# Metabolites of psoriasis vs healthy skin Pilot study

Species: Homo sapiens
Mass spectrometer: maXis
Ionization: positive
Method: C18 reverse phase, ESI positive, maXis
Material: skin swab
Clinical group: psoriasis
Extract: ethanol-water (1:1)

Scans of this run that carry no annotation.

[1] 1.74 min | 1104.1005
mass: 181.084,183.099,184.106,280.223,339.109,513.525,530.288,531.208,629.084,694.755,723.055,822.956,943.968,944.029,944.591,945.001,948.341,948.849,1005.965,1010.352,1039.939,1041.950,1056.878,1057.919,1077.941,1094.964
height: 0.318,1.000,0.592,0.146,0.172,0.388,0.038,0.108,0.185,0.172,0.204,0.178,0.159,0.204,0.255,0.261,0.223,0.376,0.198,0.159,0.338,0.198,0.210,0.204,0.070,0.172

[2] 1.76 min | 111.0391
mass: 79.019,87.003,88.024,99.014
height: 0.474,0.820,0.795,1.000

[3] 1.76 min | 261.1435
mass: 84.043,125.057,132.106,150.054,187.082,198.122,201.114,209.151,221.075,225.143,227.170,233.251,240.943,243.027,244.119,245.105
height: 0.639,0.451,1.000,0.295,0.402,0.336,0.361,0.549,0.426,0.107,0.434,0.353,0.459,0.517,0.344,0.418

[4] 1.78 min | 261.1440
mass: 85.063,86.096,98.058,130.048,131.068,132.103,167.103,181.086,199.066,205.148,207.097,207.146,209.114,213.088,226.146,232.999,233.062,241.913,243.157,243.964,244.121
height: 0.602,0.542,0.390,0.356,0.500,1.000,0.491,0.365,0.458,0.559,0.347,0.534,0.458,0.237,0.347,0.365,0.297,0.424,0.466,0.559,0.805

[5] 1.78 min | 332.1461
mass: 102.051,105.035,105.065,107.968,109.923,114.088,130.068,132.078,149.062,150.066,153.039,169.122,170.061,175.115,214.160,215.098,215.136,219.105,221.054,263.808,311.156
height: 0.180,0.218,0.165,0.211,0.180,0.237,0.301,0.173,1.000,0.214,0.211,0.195,0.162,0.139,0.158,0.218,0.180,0.256,0.064,0.117,0.124

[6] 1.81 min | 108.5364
mass: 88.505,96.010,97.520,98.513,98.976
height: 0.545,0.553,0.318,1.000,0.174

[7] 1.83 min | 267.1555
mass: 102.053,103.074,115.080,120.081,127.075,143.117,145.105,149.093,154.969,213.076,221.072,225.904,227.194,233.150,261.064,262.045
height: 0.628,0.795,1.000,0.884,0.603,0.577,0.615,0.449,0.231,0.808,0.846,0.731,0.641,0.577,0.500,0.590

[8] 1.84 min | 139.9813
mass: 83.052,95.087,96.074,121.035,123.077,139.981
height: 0.327,0.142,0.389,0.230,0.372,1.000

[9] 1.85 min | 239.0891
mass: 111.041,135.079,147.117,155.073,181.078,193.088,199.108,207.106,211.937,212.042,216.871,217.768,221.086,223.137,223.173,239.088
height: 0.105,0.092,0.109,0.105,0.081,0.120,0.144,0.098,0.109,0.123,0.109,0.026,0.195,0.120,0.112,1.000

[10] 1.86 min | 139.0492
mass: 93.072,102.968,111.043,130.875
height: 1.000,0.853,0.133,0.080

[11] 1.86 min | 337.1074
mass: 120.081,137.065,144.959,181.089,187.098,206.083,225.104,229.089,252.091,263.134,281.175,293.192,295.026,296.986,297.010,317.185
height: 0.841,1.000,0.603,1.000,0.714,0.286,0.841,0.761,0.095,0.904,0.730,0.793,0.857,0.524,0.460,0.714

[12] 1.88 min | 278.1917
mass: 91.054,105.067,118.085,129.100,149.023,206.078,214.926,233.138,239.101,243.164,246.074,250.941,252.079,260.172,261.138,262.274,263.102,278.189
height: 0.176,0.491,0.444,0.380,0.602,0.389,0.398,0.685,0.481,0.463,0.593,0.315,0.537,0.361,0.315,0.435,0.500,1.000

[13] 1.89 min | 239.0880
mass: 95.087,105.033,105.065,112.017,125.030,133.085,137.094,151.081,161.078,192.102,205.122,213.047,230.125,239.089
height: 0.210,0.148,0.214,0.362,0.171,0.171,0.191,0.097,0.195,0.230,0.058,0.140,0.210,1.000

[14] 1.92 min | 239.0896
mass: 105.033,134.075,151.076,177.114,180.990,198.965,198.996,205.196,225.176,239.089
height: 0.197,0.183,0.225,0.141,0.268,0.155,0.085,0.235,0.188,1.000

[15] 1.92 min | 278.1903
mass: 182.843,188.054,213.924,217.120,218.105,233.129,233.159,234.132,235.009,235.967,236.911,243.157,266.154,278.187
height: 0.372,0.425,0.319,0.292,0.292,0.451,0.363,0.310,0.363,0.469,0.381,0.336,0.283,1.000

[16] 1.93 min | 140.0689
mass: 83.083,84.967,95.087,97.067,98.990,99.043,111.018,114.961,116.969,117.021,120.985,123.082,140.066
height: 0.826,1.000,0.667,0.884,0.377,0.753,1.000,0.609,0.464,0.188,0.377,0.957,0.638

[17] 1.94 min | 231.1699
mass: 97.063,116.083,117.072,132.102,140.151,148.105,149.908,155.105,185.159,186.124,189.061,190.958,197.116,200.122,216.140,222.244,224.133,231.169
height: 0.183,0.291,0.274,0.149,0.212,0.187,0.154,0.158,0.199,0.266,0.199,0.183,0.199,0.270,0.241,0.203,0.241,1.000

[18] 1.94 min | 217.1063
mass: 95.048,95.087,99.039,127.073,129.068,137.092,141.004,154.096,154.173,155.071,155.100,163.116,173.081,174.098,177.003,181.119,183.104,184.108,191.821,199.102,200.120,201.082,217.107
height: 0.252,0.209,0.120,0.197,0.188,0.278,0.308,0.184,0.047,0.282,0.197,0.218,0.188,0.068,0.303,0.265,0.342,0.209,0.120,0.539,0.188,0.269,1.000

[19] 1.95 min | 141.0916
mass: 82.946,96.086,97.063,113.966,114.104,116.963
height: 0.900,0.672,0.743,0.772,1.000,0.757

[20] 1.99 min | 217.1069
mass: 87.045,99.045,111.042,123.078,125.093,126.124,127.073,136.072,153.069,155.068,155.112,163.070,165.093,173.084,174.085,174.973,181.100,181.119,182.985,183.099,184.102,184.875,186.107,193.059,199.096,199.106,201.853,210.121,217.107
height: 0.223,0.420,0.238,0.178,0.182,0.059,0.197,0.216,0.201,0.152,0.242,0.071,0.219,0.305,0.156,0.253,0.223,0.160,0.230,0.617,0.230,0.138,0.242,0.208,0.186,0.230,0.048,0.190,1.000

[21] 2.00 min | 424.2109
mass: 101.071,123.040,123.086,139.049,146.840,156.977,166.082,167.108,186.914,188.070,195.123,197.105,200.933,209.081,211.099,213.128,214.151,217.135,223.092,225.111,226.081,228.160,239.083,239.126,259.019,267.164,277.153,291.095,300.053,331.262,376.825,379.237,387.081,408.116,408.217,421.734
height: 0.268,0.318,0.484,0.439,0.471,0.299,0.318,0.236,0.350,0.248,0.236,0.376,0.274,0.306,0.299,0.369,0.217,0.217,1.000,0.580,0.299,0.204,0.325,0.331,0.338,0.280,0.318,0.287,0.248,0.312,0.280,0.331,0.248,0.236,0.338,0.395

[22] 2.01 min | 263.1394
mass: 86.095,102.856,104.052,116.076,150.056,166.028,166.090,169.137,191.062,191.139,193.126,204.994,205.983,214.867,223.066,223.104,225.068,234.068,245.108,246.857,247.022,247.141,263.136
height: 0.553,0.438,1.000,0.167,0.474,0.377,0.605,0.395,0.500,0.438,0.491,0.254,0.482,0.395,0.412,0.438,0.544,0.623,0.412,0.149,0.456,0.430,0.474

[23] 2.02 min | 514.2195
mass: 84.046,102.055,110.067,138.064,148.058,166.059,167.091,184.111,195.095,228.941,233.931,235.092,244.128,252.116,264.112,267.111,301.169,313.159,343.115,385.187,397.174,409.177,410.191,439.205,440.692,449.458,482.217,482.330,496.234,497.190,497.568,504.814,505.216,505.714,509.250,514.223
height: 0.511,0.519,0.443,0.489,0.695,0.359,0.511,0.359,0.756,0.443,0.473,0.817,0.366,0.458,0.374,0.534,0.405,0.519,0.366,0.397,1.000,0.397,0.588,0.481,0.557,0.565,0.748,0.595,0.672,0.420,0.382,0.450,0.496,0.855,0.458,0.695

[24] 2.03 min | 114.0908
mass: 79.339,79.690,83.535,97.069,114.091
height: 0.195,0.108,0.185,0.121,1.000

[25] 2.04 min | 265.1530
mass: 109.906,120.079,155.070,158.077,166.079,166.100,176.889,181.060,191.191,193.032,196.996,204.989,209.076,212.117,223.092,231.127,246.111,247.054,249.852,265.153
height: 0.148,0.586,0.284,0.358,0.074,0.321,0.271,0.290,0.167,0.130,0.315,0.290,0.130,0.302,0.309,0.179,0.271,0.302,0.271,1.000

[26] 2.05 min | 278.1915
mass: 86.095,91.050,98.060,129.068,130.048,130.107,145.002,172.974,181.041,184.152,185.167,191.089,195.025,207.114,207.137,215.139,216.090,233.129,239.089,243.114,257.090,268.074,278.189
height: 0.418,0.521,0.643,0.449,0.582,0.459,0.510,0.521,0.388,0.122,0.837,0.469,0.582,0.531,1.000,0.500,0.459,0.418,0.347,0.500,0.469,0.449,0.531

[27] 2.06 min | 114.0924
mass: 91.902,97.065,114.092
height: 0.040,0.183,1.000

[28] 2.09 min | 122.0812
mass: 88.020,91.027,111.038,111.106,122.081
height: 0.750,0.568,1.000,0.159,0.580

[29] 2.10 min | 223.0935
mass: 119.046,123.080,143.101,145.084,151.068,159.970,177.983,182.961,198.982,201.057,205.011,205.157,205.228,207.140,215.226,223.093
height: 0.228,0.213,0.146,0.149,0.246,0.187,0.179,0.131,0.146,0.239,0.183,0.295,0.198,0.202,0.168,1.000

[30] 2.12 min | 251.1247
mass: 105.069,107.051,122.067,125.095,134.043,137.099,149.091,194.047,197.122,197.152,205.014,210.952,213.056,215.004,230.058,230.149,232.035,233.053,251.123
height: 0.108,0.483,0.567,0.275,0.442,0.392,0.567,0.483,0.383,0.475,0.475,0.417,0.458,0.383,0.692,0.050,0.517,0.367,1.000

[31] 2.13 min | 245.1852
mass: 84.960,86.097,87.103,112.076,125.059,132.012,132.103,160.043,167.072,168.992,200.139,201.125,203.027,208.140,209.076,210.057,211.119,226.975,228.142,245.186
height: 0.178,0.408,0.322,0.296,0.250,0.230,0.697,0.434,0.290,0.151,0.296,0.257,0.316,0.322,0.243,0.039,0.335,0.092,0.250,1.000

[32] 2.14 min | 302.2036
mass: 97.024,107.088,113.968,125.133,127.109,128.081,130.055,137.061,144.101,148.061,165.069,169.093,170.072,171.108,190.063,205.083,205.117,206.889,225.110,225.131,225.200,241.143,244.048,245.027,253.226,260.195,262.084,273.104,281.112,283.169,285.127,287.147,289.152,299.894,300.191
height: 0.105,0.405,0.392,0.320,0.346,0.392,0.614,1.000,0.196,0.288,0.216,0.242,0.235,0.425,0.595,0.288,0.052,0.248,0.222,0.359,0.039,0.255,0.366,0.699,0.248,0.170,0.261,0.359,0.386,0.255,0.288,0.216,0.235,0.379,0.340

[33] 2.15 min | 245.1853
mass: 86.095,87.994,99.043,104.053,109.114,114.093,115.997,132.096,139.068,151.077,156.198,156.930,166.038,172.951,183.104,185.102,191.106,191.145,199.179,205.997,209.119,211.102,211.128,212.102,215.083,226.110,227.085,227.182,228.140,229.146,229.179,245.188
height: 0.665,0.054,0.218,0.158,0.172,0.152,0.160,0.181,0.166,0.160,0.178,0.135,0.172,0.097,0.069,0.146,0.203,0.095,0.140,0.186,0.192,0.129,0.186,0.126,0.246,0.160,0.140,0.126,0.149,0.080,0.206,1.000

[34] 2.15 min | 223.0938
mass: 97.966,115.036,121.063,127.077,141.960,145.000,150.095,159.948,159.970,165.092,177.975,181.081,187.098,205.088,207.132,223.097
height: 0.099,0.186,0.278,0.194,0.202,0.167,0.236,0.236,0.202,0.038,0.118,0.171,0.125,0.247,0.190,1.000

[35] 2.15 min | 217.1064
mass: 86.093,99.041,123.084,125.064,128.079,129.052,129.070,135.086,147.078,155.071,155.090,155.108,165.090,171.144,173.084,174.085,181.127,182.832,182.854,183.102,184.104,194.940,195.053,195.990,200.083,201.113,211.113,217.106
height: 0.129,0.144,0.132,0.213,0.201,0.204,0.126,0.213,0.026,0.299,0.218,0.333,0.124,0.121,0.342,0.210,0.152,0.026,0.080,0.790,0.129,0.124,0.184,0.121,0.149,0.408,0.147,1.000

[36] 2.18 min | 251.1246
mass: 114.091,127.111,135.076,161.104,171.110,173.077,175.109,180.977,187.107,187.150,195.137,196.104,199.131,206.049,217.103,228.911,251.126
height: 0.341,0.289,0.255,0.332,0.269,0.274,0.255,0.255,0.298,0.438,0.144,0.163,0.250,0.192,0.226,0.274,1.000

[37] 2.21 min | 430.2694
mass: 141.096,204.116,215.136,224.079,230.179,233.105,239.086,246.140,261.145,267.070,268.934,271.077,277.070,282.176,285.193,304.144,310.213,314.182,315.057,328.143,342.239,343.693,360.248,364.718,379.237,383.188,412.066,412.147,414.138,414.223,430.273
height: 0.364,0.127,0.427,0.427,0.446,0.464,0.364,0.754,1.000,0.427,0.273,0.173,0.373,0.409,0.300,0.509,0.155,0.482,0.382,0.118,0.327,0.455,0.300,0.618,0.718,0.127,0.518,0.373,0.382,0.318,0.446

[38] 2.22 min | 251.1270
mass: 104.073,122.078,130.075,155.065,158.007,166.082,173.077,175.109,190.126,205.084,211.084,217.026,217.050,217.111,232.077,233.068,233.093,233.135,235.744,238.858,248.236,251.128
height: 0.352,0.308,0.327,0.365,0.302,0.314,0.271,0.214,0.245,0.365,0.214,0.176,0.208,0.459,0.239,0.403,0.164,0.208,0.138,0.050,0.258,1.000

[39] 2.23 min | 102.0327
mass: 88.025,92.039,97.008,97.029
height: 1.000,0.157,0.421,0.500

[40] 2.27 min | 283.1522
mass: 97.028,129.091,132.108,136.072,147.059,156.077,165.156,191.139,193.087,197.985,198.013,207.100,211.073,213.956,214.993,222.971,226.143,229.119,235.134,237.126,238.085,243.139,249.183,265.150,265.179,267.161,268.166,271.058,280.786,281.146,283.148
height: 0.276,0.345,0.400,0.338,0.379,0.490,0.455,0.228,0.241,0.276,0.221,0.207,0.297,0.331,0.400,0.455,0.435,0.186,0.469,0.365,0.338,0.317,0.138,0.352,0.345,0.338,0.324,0.497,0.234,0.345,1.000
